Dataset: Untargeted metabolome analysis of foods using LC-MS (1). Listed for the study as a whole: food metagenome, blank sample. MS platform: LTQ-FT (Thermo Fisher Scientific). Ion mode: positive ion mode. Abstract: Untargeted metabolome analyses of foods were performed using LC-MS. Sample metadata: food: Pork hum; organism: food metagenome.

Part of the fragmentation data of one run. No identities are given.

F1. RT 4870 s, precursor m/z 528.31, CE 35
* 510.41 450
* 387.39 10000

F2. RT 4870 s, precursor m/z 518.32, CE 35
* 510.31 230
* 501.53 10000
* 500.48 6118
* 499.85 250
* 186.19 210
* 184.10 1394

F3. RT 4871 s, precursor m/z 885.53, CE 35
* 826.62 1060
* 824.24 3933
* 794.49 2612
* 787.46 1539
* 753.44 1692
* 573.64 10000
* 430.08 4404
* 428.62 3184

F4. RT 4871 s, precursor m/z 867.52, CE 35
* 850.59 8545
* 849.51 8496
* 831.61 7705
* 806.32 792
* 795.65 2026
* 751.70 7676
* 726.15 3171
* 708.84 2502
* 701.86 1129
* 663.80 3269
* 648.29 5952
* 597.38 10000
* 589.89 2573
* 555.20 1300
* 529.37 1764
* 499.19 2812
* 482.36 3594
* 453.45 7075
* 452.15 1848
* 287.36 613
* 247.31 7393
* 245.83 4165

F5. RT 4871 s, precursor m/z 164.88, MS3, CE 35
* 146.93 10000
* 128.97 2617
* 121.27 222
* 110.98 260

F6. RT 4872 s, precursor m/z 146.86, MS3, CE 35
* 128.78 4507
* 110.69 1152
* 103.03 464
* 83.16 1403
* 80.71 2142
* 68.90 10000

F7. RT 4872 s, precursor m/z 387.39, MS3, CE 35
* 331.24 2480
* 295.24 3342
* 279.25 998
* 260.95 2222
* 250.09 2583
* 241.22 2057
* 233.36 2773
* 227.00 2886
* 217.17 1117
* 212.94 3845
* 197.22 4460
* 185.00 5151
* 173.07 10000
* 171.11 2162
* 169.01 3979
* 161.22 1804
* 159.20 5918
* 156.94 3635
* 149.21 923
* 145.22 1451
* 142.99 4980
* 134.98 4377
* 132.90 4233
* 130.90 6030
* 127.87 875
* 120.92 2068
* 118.94 1420
* 116.96 2805

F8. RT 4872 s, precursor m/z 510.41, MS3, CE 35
* 467.32 10000
* 356.75 6479
* 313.20 2949
* 295.25 2323
* 267.45 2852
* 230.01 2380
* 213.38 4089
* 206.15 5542
* 182.96 1017
* 173.55 2554
* 171.08 5347

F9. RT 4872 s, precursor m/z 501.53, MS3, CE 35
* 473.08 984
* 455.34 909
* 442.24 10000
* 441.10 1595
* 244.39 1193
* 243.18 700
* 213.34 456
* 209.19 395
* 182.06 1448
* 181.03 3284
* 163.10 406
* 155.86 287
* 147.10 1838

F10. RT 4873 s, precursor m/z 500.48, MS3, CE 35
* 483.79 414
* 483.03 997
* 466.38 2122
* 442.47 6631
* 441.46 10000
* 437.67 271
* 292.37 979
* 287.22 2188
* 262.51 609
* 261.24 749
* 244.33 3391
* 243.23 1565
* 215.19 342
* 181.06 7129
* 171.06 1026
* 167.24 446
* 162.17 1204
* 159.15 736
* 138.74 291

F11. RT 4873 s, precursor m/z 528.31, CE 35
* 510.44 436
* 387.31 10000

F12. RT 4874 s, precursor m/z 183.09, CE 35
* 164.90 10000
* 146.81 4766
* 128.92 992
